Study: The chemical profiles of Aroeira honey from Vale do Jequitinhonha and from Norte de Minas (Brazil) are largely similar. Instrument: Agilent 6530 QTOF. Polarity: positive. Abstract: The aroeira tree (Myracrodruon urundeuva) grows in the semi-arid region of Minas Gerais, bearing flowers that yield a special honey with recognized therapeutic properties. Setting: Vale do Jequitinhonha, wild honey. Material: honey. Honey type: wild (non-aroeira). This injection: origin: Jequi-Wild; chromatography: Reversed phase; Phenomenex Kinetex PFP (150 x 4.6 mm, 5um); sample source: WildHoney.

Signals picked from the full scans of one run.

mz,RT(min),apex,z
293.182,2.21,1.5e3,-
400.167,2.21,1.1e3,-
320.869,2.23,1.5e3,-
328.814,2.23,1.1e3,-
276.872,2.24,4.0e3,-
190.912,2.24,3.3e3,-
258.900,2.24,3.0e3,-
426.822,2.24,2.9e3,-
266.843,2.24,2.8e3,-
358.835,2.24,2.6e3,-
500.755,2.24,1.6e3,-
223.025,2.24,1.5e3,-
594.744,2.24,1.4e3,-
432.771,2.24,1.4e3,-
434.765,2.24,1.1e3,-
512.780,2.24,1.1e3,-
502.753,2.24,1.1e3,-
272.976,2.24,1.0e3,-
347.121,2.24,9.5e2,-
282.816,2.25,3.6e3,-
212.851,2.25,3.6e3,-
510.783,2.25,3.1e3,-
442.797,2.25,3.0e3,-
208.884,2.25,2.8e3,-
458.769,2.25,2.3e3,-
444.794,2.25,2.1e3,-
528.757,2.25,1.9e3,-
338.842,2.25,1.5e3,-
610.718,2.25,1.3e3,-
518.726,2.25,1.2e3,-
460.770,2.25,1.1e3,-
752.638,2.25,1.0e3,-
930.588,2.25,1.0e3,-
542.730,2.25,2.0e3,-
326.816,2.25,1.3e3,-
218.043,2.25,1.1e3,-
457.272,2.26,2.1e3,-
214.850,2.26,1.2e3,-
116.891,2.26,1.1e3,-
430.244,2.27,3.8e3,-
369.279,2.27,1.3e3,-
251.032,2.27,1.0e3,-
409.272,2.28,3.3e3,1
140.070,2.28,2.2e3,-
454.029,2.28,1.6e3,-
382.156,2.28,1.1e3,-
270.099,2.29,3.3e3,-
290.062,2.29,2.8e3,-
426.093,2.29,2.6e3,-
432.036,2.29,1.3e3,-
333.070,2.29,1.2e3,-
378.076,2.29,1.1e3,-
204.086,2.30,2.9e3,-
416.064,2.30,2.2e3,-
356.085,2.30,2.1e3,-
438.054,2.30,1.8e3,-
471.218,2.30,1.6e3,-
262.069,2.30,1.6e3,-
240.087,2.30,1.4e3,-
350.084,2.30,1.4e3,-
158.085,2.30,1.3e3,-
439.192,2.30,1.1e3,-
244.080,2.30,1.1e3,-
291.155,2.30,1.0e3,-
256.131,2.30,1.9e3,-
130.096,2.30,1.9e3,-
478.064,2.30,1.1e3,-
141.958,2.30,1.1e3,-
349.161,2.31,3.5e3,-
114.056,2.31,2.9e3,-
376.168,2.31,2.1e3,-
189.161,2.31,1.8e3,-
113.964,2.31,1.2e3,-
359.153,2.31,1.1e3,-
413.210,2.31,1.0e3,-
118.919,2.32,2.2e3,-
140.957,2.32,1.6e3,-
120.954,2.32,1.4e3,-
190.098,2.32,1.4e3,-
152.903,2.32,1.2e3,-
131.930,2.33,1.8e3,-
128.951,2.33,1.6e3,-
133.928,2.33,1.5e3,-
216.125,2.33,1.1e3,-
375.126,2.33,1.0e3,-
118.086,2.34,2.3e3,-
122.097,2.34,2.3e3,-
121.028,2.34,2.2e3,-
138.965,2.34,2.2e3,-
244.941,2.34,1.5e3,-
136.931,2.35,3.1e3,-
347.085,2.35,1.8e3,-
404.097,2.35,1.3e3,-
100.932,2.35,1.1e3,-
279.159,2.35,1.1e3,-
170.129,2.35,1.0e3,-
121.051,2.36,3.9e3,-
351.213,2.36,3.7e3,-
390.188,2.36,3.1e3,-
376.100,2.36,3.0e3,-
169.008,2.36,3.0e3,-
303.156,2.36,2.7e3,-
351.070,2.36,2.4e3,-
334.092,2.36,2.2e3,-
349.198,2.36,2.0e3,-
142.087,2.36,1.4e3,-
408.148,2.36,1.1e3,-
289.142,2.36,1.0e3,-
297.237,2.36,9.6e2,-
413.267,2.36,3.2e3,1
360.128,2.36,3.2e3,1
316.996,2.36,3.1e3,-
265.140,2.36,2.8e3,-
220.116,2.36,2.8e3,-
301.016,2.36,2.4e3,-
399.082,2.36,1.7e3,-
229.118,2.36,1.4e3,-
100.956,2.36,1.2e3,-
249.045,2.37,3.6e3,-
189.135,2.37,2.2e3,-
450.161,2.37,2.1e3,-
360.176,2.37,1.9e3,-
405.099,2.37,1.9e3,-
314.131,2.37,1.7e3,-
192.056,2.37,1.7e3,-
462.172,2.37,1.7e3,-
247.127,2.37,1.6e3,-
368.154,2.37,1.5e3,-
184.097,2.37,1.5e3,-
242.103,2.37,1.5e3,-
466.132,2.37,1.4e3,-
254.995,2.37,1.4e3,-
524.139,2.37,1.4e3,-
181.071,2.37,1.3e3,-
258.099,2.37,1.2e3,-
189.016,2.37,1.1e3,-
496.146,2.37,1.0e3,-
393.299,2.37,1.0e3,-
279.040,2.38,4.0e3,-
436.143,2.38,3.8e3,-
232.129,2.38,3.1e3,-
190.107,2.38,3.1e3,-
508.163,2.38,2.8e3,-
497.058,2.38,2.5e3,-
124.991,2.38,2.3e3,-
398.166,2.38,2.2e3,-
391.283,2.38,1.7e3,-
310.141,2.38,1.7e3,-
331.113,2.38,1.4e3,-
169.026,2.38,1.4e3,-
230.104,2.38,1.3e3,-
130.991,2.38,1.2e3,-
350.143,2.38,1.1e3,-
493.166,2.38,1.1e3,-
262.126,2.38,1.1e3,-
510.178,2.38,1.0e3,-
416.168,2.38,9.6e2,-
307.062,2.39,3.9e3,-
412.181,2.39,2.9e3,-
126.949,2.39,2.7e3,-
332.966,2.39,2.5e3,-
330.117,2.39,2.4e3,-
333.159,2.39,2.3e3,-
500.198,2.39,2.1e3,-
236.992,2.39,1.3e3,-
378.140,2.39,1.3e3,-
216.121,2.39,1.3e3,-
156.958,2.39,1.2e3,-
222.096,2.39,1.1e3,-
335.144,2.39,9.8e2,-
216.980,2.40,4.0e3,-
410.165,2.40,3.0e3,-
229.030,2.40,2.7e3,-
333.067,2.40,2.7e3,-
219.047,2.40,2.6e3,-
144.022,2.40,2.5e3,-
316.100,2.40,2.1e3,-
110.012,2.40,2.1e3,-
176.969,2.40,2.0e3,-
273.144,2.40,1.9e3,-
147.076,2.40,1.9e3,-
202.107,2.40,1.8e3,-
349.073,2.40,1.4e3,-
576.215,2.40,1.3e3,-
432.168,2.40,1.3e3,-
114.092,2.40,1.2e3,-
191.541,2.41,3.7e3,-
304.102,2.41,3.1e3,-
199.035,2.41,2.5e3,-
198.969,2.41,2.0e3,-
126.021,2.41,1.9e3,-
499.226,2.41,1.9e3,-
449.001,2.41,1.8e3,-
387.094,2.41,1.4e3,-
140.024,2.41,1.2e3,-
452.177,2.41,1.1e3,-
547.146,2.41,4.0e3,-
172.061,2.41,3.8e3,-
704.210,2.41,3.8e3,2
622.171,2.41,3.0e3,-
261.030,2.41,2.6e3,-
118.050,2.41,2.5e3,-
310.116,2.41,2.4e3,-
197.092,2.41,2.4e3,-
305.078,2.41,2.2e3,-
215.103,2.41,2.1e3,-
525.667,2.41,2.0e3,-
106.050,2.41,1.5e3,-
695.206,2.42,3.2e3,-
430.155,2.42,2.9e3,-
363.601,2.42,2.7e3,-
213.086,2.42,2.1e3,-
379.086,2.42,2.0e3,-
154.050,2.42,1.9e3,-
116.034,2.42,1.9e3,-
214.070,2.42,1.6e3,-
108.045,2.42,1.6e3,-
152.071,2.42,1.6e3,-
476.163,2.42,1.4e3,-
777.237,2.42,1.2e3,-
221.061,2.42,1.0e3,-
184.061,2.42,1.0e3,-
132.065,2.43,3.0e3,-
170.081,2.43,2.5e3,-
385.146,2.43,2.1e3,-
144.102,2.43,1.9e3,-
143.056,2.43,1.7e3,-
122.060,2.43,1.6e3,-
865.249,2.43,1.3e3,-
198.076,2.43,1.3e3,-
134.045,2.44,3.4e3,-
201.049,2.44,2.4e3,-
168.066,2.44,1.6e3,-
648.234,2.44,1.5e3,-
545.138,2.44,1.4e3,-
938.284,2.44,1.1e3,2
439.155,2.45,3.2e3,-
649.222,2.45,2.6e3,-
192.046,2.45,2.4e3,-
767.227,2.45,1.8e3,-
545.131,2.45,1.5e3,-
182.997,2.46,3.3e3,-
152.025,2.46,2.2e3,-
421.143,2.46,1.8e3,-
489.099,2.46,3.7e3,-
365.060,2.46,2.5e3,-
185.041,2.46,2.0e3,-
345.059,2.46,1.7e3,-
434.619,2.46,1.5e3,-
507.116,2.46,1.4e3,-
142.051,2.46,1.2e3,-
245.050,2.46,1.1e3,-
666.245,2.47,3.5e3,-
282.074,2.47,3.0e3,-
146.023,2.47,2.9e3,-
397.043,2.47,2.8e3,-
634.220,2.47,2.3e3,-
238.072,2.47,2.2e3,-
208.063,2.47,2.1e3,-
101.023,2.47,2.0e3,-
630.225,2.47,2.0e3,-
515.145,2.47,2.0e3,-
652.234,2.47,1.8e3,-
101.008,2.47,1.7e3,-
173.030,2.47,1.7e3,-
577.108,2.47,1.4e3,-
344.090,2.47,1.1e3,-
164.068,2.47,1.1e3,-
243.016,2.47,1.1e3,-
474.181,2.47,1.0e3,-
153.054,2.48,3.9e3,-
396.151,2.48,3.4e3,-
632.237,2.48,3.0e3,-
137.021,2.48,2.9e3,-
238.070,2.48,2.5e3,-
307.012,2.48,2.5e3,-
361.085,2.48,2.4e3,-
340.125,2.48,2.1e3,-
125.060,2.48,2.1e3,-
369.116,2.48,2.1e3,-
117.055,2.48,2.0e3,-
152.985,2.48,1.8e3,-
167.030,2.48,1.8e3,-
758.232,2.48,1.7e3,-
196.061,2.48,1.7e3,-
105.071,2.48,1.4e3,-
333.089,2.48,1.4e3,-
245.114,2.48,1.4e3,-
182.082,2.48,1.4e3,-
197.045,2.48,1.2e3,-
175.115,2.48,1.1e3,-
839.244,2.48,1.0e3,-
403.123,2.49,4.0e3,-
247.089,2.49,3.9e3,-
256.083,2.49,3.9e3,-
119.050,2.49,3.8e3,-
120.065,2.49,3.8e3,-
567.192,2.49,3.7e3,1
255.097,2.49,3.6e3,-
195.065,2.49,3.4e3,-
263.062,2.49,3.2e3,-
213.081,2.49,2.7e3,-
243.086,2.49,2.6e3,-
129.053,2.49,2.2e3,-
196.064,2.49,2.1e3,-
613.190,2.49,2.0e3,-
175.041,2.49,1.8e3,-
131.049,2.49,1.8e3,-
173.045,2.49,1.7e3,-
167.033,2.49,1.6e3,-
167.071,2.49,1.6e3,-
455.114,2.49,1.6e3,-
919.294,2.49,1.5e3,-
492.140,2.49,1.3e3,-
131.019,2.49,1.2e3,-
891.296,2.49,1.1e3,-
103.053,2.49,1.0e3,-
429.178,2.49,1.0e3,-
559.166,2.50,3.2e3,1
113.023,2.50,2.7e3,-
121.063,2.50,2.7e3,-
901.282,2.50,2.7e3,1
132.102,2.50,2.6e3,-
729.245,2.50,2.6e3,1
179.071,2.50,2.5e3,-
121.029,2.50,2.5e3,-
183.063,2.50,2.1e3,-
194.052,2.50,2.1e3,-
143.033,2.50,2.0e3,-
703.205,2.50,1.3e3,-
1063.335,2.50,1.3e3,-
685.194,2.50,1.1e3,-
322.113,2.50,1.1e3,-
218.103,2.51,3.2e3,-
126.055,2.51,2.9e3,-
155.031,2.51,2.4e3,-
421.135,2.51,2.0e3,-
141.055,2.51,1.9e3,-
157.051,2.51,1.5e3,-
296.134,2.52,3.7e3,-
263.575,2.52,1.7e3,-
565.177,2.52,1.4e3,-
103.040,2.52,1.3e3,-
238.117,2.52,9.5e2,-
444.171,2.52,3.7e3,-
797.234,2.52,1.5e3,-
667.249,2.52,1.2e3,-
151.076,2.52,9.7e2,-
230.102,2.53,2.6e3,-
1319.412,2.53,2.4e3,1
190.106,2.53,2.3e3,-
653.190,2.53,1.9e3,-
453.172,2.53,1.4e3,-
1481.470,2.53,1.2e3,-
1157.359,2.54,3.7e3,1
849.237,2.54,1.9e3,-
710.201,2.54,1.2e3,-
828.300,2.54,1.1e3,-
426.160,2.55,2.1e3,-
100.076,2.55,2.1e3,-
110.070,2.55,1.9e3,-
147.117,2.55,1.6e3,-
815.243,2.55,1.3e3,-
1002.307,2.55,1.3e3,-
412.183,2.55,1.3e3,-
242.103,2.56,3.8e3,-
280.137,2.56,2.5e3,-
1175.366,2.56,1.6e3,-
930.290,2.56,1.6e3,2
1172.359,2.56,1.3e3,1
723.187,2.56,1.2e3,-
398.157,2.56,9.8e2,-
522.207,2.57,3.8e3,-
374.167,2.57,2.9e3,-
606.188,2.57,2.7e3,2
180.067,2.57,2.6e3,-
946.275,2.57,1.9e3,2
694.188,2.57,1.8e3,-
1091.329,2.57,1.7e3,2
856.242,2.57,1.6e3,2
164.070,2.57,1.5e3,-
1027.301,2.57,1.3e3,-
1015.309,2.57,1.2e3,-
937.764,2.57,1.2e3,-
234.135,2.57,1.0e3,-
184.096,2.57,9.6e2,-
217.068,2.57,3.9e3,-
686.203,2.57,3.4e3,2
848.254,2.57,2.7e3,2
622.169,2.57,2.6e3,2
364.091,2.57,2.5e3,-
337.111,2.57,2.5e3,-
871.251,2.57,2.4e3,-
929.281,2.57,2.2e3,2
218.068,2.57,2.1e3,-
853.255,2.57,2.0e3,-
687.718,2.57,1.9e3,-
371.087,2.57,1.9e3,-
166.085,2.57,1.7e3,-
596.172,2.57,1.5e3,-
